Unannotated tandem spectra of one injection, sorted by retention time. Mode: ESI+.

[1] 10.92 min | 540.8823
129.9860 206
132.9861 199
135.0065 139
137.0630 189
153.0147 146
158.9625 315
179.0992 123
191.1059 153
197.9673 186
200.9542 999
202.9858 159
216.9322 153
226.8778 146
226.9542 402
229.0081 126
242.9285 149
249.1059 116
265.9600 166
268.9478 196
269.9572 113
270.9850 202
280.8989 186
291.8811 136
319.1707 163
333.8307 219
349.1992 96
359.2105 176
388.2523 149
471.2230 173
475.3360 139
499.3972 106
507.3852 126
521.2225 159
537.3198 129
538.2890 136
538.5905 222

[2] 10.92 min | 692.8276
97.0670 143
129.9875 112
135.0042 117
158.9621 193
200.9532 260
209.9573 133
216.9253 317
217.9303 177
218.9197 133
226.9548 999
243.9408 133
265.9713 174
266.9638 112
268.9347 130
270.9751 114
271.9752 125
282.9807 151
284.8922 117
284.9157 203
294.9411 242
309.9866 120
336.9253 502
352.8931 260
353.9116 138
354.8913 109
355.8952 138
378.9136 138
383.1596 114
404.9207 114
406.2714 114
430.9229 193
495.5540 114
498.7792 114
602.5052 143
627.5164 146
689.5602 133

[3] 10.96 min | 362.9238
90.9773 429
123.0806 303
158.9647 999
159.1330 163
161.0190 466
179.1416 385
226.9497 614
230.0595 414
232.0567 355
238.0399 318
241.0584 281
241.0801 311
242.0600 326
265.1069 326
272.2507 274
359.8857 192
361.3293 141

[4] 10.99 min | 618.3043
105.0666 126
158.9615 203
160.0157 104
200.9524 97
217.9243 117
243.9410 104
249.1752 99
263.1216 135
275.0825 101
287.1239 135
298.9137 108
315.0543 701
317.0567 124
332.6794 99
333.0705 322
334.0712 133
334.2712 106
335.0641 178
336.0594 115
345.0652 106
394.8764 120
404.3166 104
426.1691 104
466.8445 106
485.3902 99
520.8005 133
521.2256 999
522.2219 498
523.2210 458
524.2308 219
577.2859 262
578.3381 95
579.2879 90
582.8985 95
615.5106 169
615.6005 92

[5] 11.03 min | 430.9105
90.9755 261
156.9514 96
158.9642 999
161.0897 39
176.9668 60
226.9487 398
229.9274 36
303.1013 103
304.1833 39
311.7091 49
312.3032 88
313.8879 51
327.1987 101
362.2416 77
376.3377 107
414.3819 77
416.3044 60
429.3264 75

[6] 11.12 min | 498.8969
90.9764 160
129.9879 50
137.0145 71
158.9643 999
159.9355 27
159.9626 85
161.0170 53
205.0501 92
216.9241 53
226.9529 642
243.9353 74
253.0990 69
294.9329 77
298.9249 57
314.3440 73
325.2158 35
331.2587 55
347.2468 31
355.2808 29
365.2148 48
371.1528 52
372.1657 42
392.1808 69
428.2307 66
434.8785 52
443.2729 46
461.3405 39
495.5821 180
496.5695 195
497.3656 108

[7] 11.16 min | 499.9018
90.9714 96
158.9639 999
161.0190 68
184.8862 94
226.9516 809
227.9491 80
228.9538 31
229.9365 57
230.9264 89
315.9044 90
325.1608 56
328.0921 92
344.1854 70
362.2455 70
371.1515 73
393.2206 63
453.4437 77
456.3513 61
496.5654 75
497.4197 77

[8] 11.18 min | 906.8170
158.9631 320
189.0563 197
206.0510 149
216.9233 200
218.9330 175
226.9496 747
227.9492 181
242.9285 139
294.9370 414
295.1234 171
296.9417 155
297.0068 162
302.9318 178
362.9258 999
420.8649 139
430.9102 925
431.9154 142
447.9136 139
465.9328 145
469.9149 204
474.8198 178
480.8449 181
488.8597 139
495.8367 175
496.8033 155
498.8940 562
500.8970 168
546.8276 152
566.8915 398
568.9048 175
605.4789 178
608.8663 139
650.8563 139
744.8508 145
784.7325 142
903.7070 145

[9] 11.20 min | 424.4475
102.0894 139
138.0624 91
158.9629 116
172.1791 170
183.0685 156
190.9221 181
198.2255 122
200.1979 122
202.8530 102
211.1013 198
216.9328 113
254.2590 113
254.8273 167
257.0752 79
270.2784 167
279.1312 187
280.1029 59
295.1241 153
357.1512 175
424.4505 999

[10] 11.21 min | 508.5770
177.0918 187
219.0690 90
226.9579 173
227.0882 114
229.9312 69
240.0930 149
242.2782 121
243.9395 236
247.1378 153
249.1599 97
256.3067 166
263.0929 219
263.1316 236
270.3147 146
282.8776 76
288.2078 180
291.8036 114
298.3088 198
319.1075 139
333.2682 114
350.8718 76
361.8073 114
362.2049 111
371.1607 177
381.2735 153
405.2902 170
444.1614 173
446.2021 201
466.3507 177
467.9380 128
474.1707 198
487.3792 83
506.1633 139
506.3380 135
506.5602 232
508.5790 999

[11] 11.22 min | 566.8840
90.9815 100
135.0023 75
141.0932 106
158.9653 756
159.1161 52
159.9657 80
178.1209 74
205.0615 83
216.9271 56
219.1369 99
226.9527 999
227.9652 74
267.2639 83
278.8987 75
281.1066 63
284.2854 58
285.1316 106
294.9323 74
295.0901 77
297.0352 50
298.0272 85
298.2437 97
302.9500 91
303.1960 77
311.1379 55
348.2488 61
362.9277 146
364.2115 66
364.9601 61
374.2341 69
450.2557 88
481.2523 81
481.3222 64
505.2686 52
565.2574 64
565.3142 72

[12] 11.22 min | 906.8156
106.9643 152
158.9663 211
226.9534 455
285.9387 161
294.9445 407
295.9427 158
306.0826 158
313.0364 140
319.2606 143
326.9192 146
354.8871 149
362.9275 690
381.2427 164
413.2621 140
420.8907 152
426.8193 155
430.9171 999
452.8734 149
477.1876 137
498.9027 333
501.0812 161
502.8826 134
504.8795 134
566.8824 473
566.9479 166
631.9431 170
632.8489 178
634.8660 137
634.9183 166
635.8815 274
658.8284 149
675.5760 146
695.8845 155
711.2932 134
777.6041 143
838.9713 149

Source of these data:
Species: Acropora yongei
MS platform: maXis
Study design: Acropora yongei corals were examined for changes in platelet-activating factor (PAF) and related lipids under tissue growth, shading versus higher UV light, and competitive interactions.
Material: coral tissue extract
Extract: 70% methanol
Method: C18 UPLC, positive ESI, maXis Q-TOF
Study: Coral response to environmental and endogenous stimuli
